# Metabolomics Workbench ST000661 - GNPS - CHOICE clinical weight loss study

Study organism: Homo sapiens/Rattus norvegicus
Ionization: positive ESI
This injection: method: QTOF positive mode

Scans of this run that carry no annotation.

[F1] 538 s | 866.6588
184.0728	4
217.0174	5
547.4620	4
672.6304	100
866.6555	50

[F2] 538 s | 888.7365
577.5193	26
578.5258	36
589.5233	42
601.5191	35
605.4818	34
606.4814	62
631.4905	36
632.4978	100
853.7252	50
871.7449	24

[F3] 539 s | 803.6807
184.0747	6
221.0461	8
461.2931	5
473.3348	11
547.4125	10
701.5820	5
713.5808	5
743.6160	35
785.6625	23
803.6823	100

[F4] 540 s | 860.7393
184.0726	5
549.4904	5
561.4858	12
563.5009	17
575.5034	15
587.4961	7
601.5160	13
615.4985	7
843.7155	7
860.7441	100

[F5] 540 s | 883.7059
184.0737	6
599.4982	6
601.5131	10
627.4640	8
689.5685	3
793.5517	3
795.6125	13
865.6895	8
880.9489	4
883.6957	100

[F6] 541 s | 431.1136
116.9682	19
134.9801	4
195.0355	67
237.0830	100
431.1118	7

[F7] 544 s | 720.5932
184.0736	7
369.3531	100
579.5192	10
579.5412	24
605.5292	6
685.6041	15
685.6248	6
686.6360	12
703.5591	14
720.5859	91

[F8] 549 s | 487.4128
149.0962	21
165.0902	45
177.0917	33
189.0913	33
203.1054	61
427.0147	65
427.3563	55
427.3796	45
445.3648	100
487.4087	63

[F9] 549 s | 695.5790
147.1142	1
203.1801	1
259.2431	1
287.2747	1
309.2412	5
327.2512	8
369.3299	1
369.3542	19
580.5432	26
695.5862	100

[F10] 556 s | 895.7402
277.2165	7
601.5194	16
613.4827	23
615.5002	21
877.7294	1
895.7386	100

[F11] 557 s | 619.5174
235.2434	7
241.0896	9
243.1010	23
297.1491	71
353.2038	9
395.2604	9
507.3891	10
559.2255	16
563.4454	100
601.5084	23

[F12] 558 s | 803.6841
59.0644	4
221.0470	11
431.2851	4
473.3299	15
701.5726	7
725.6089	7
743.4534	5
743.6260	42
785.6669	28
803.6887	100
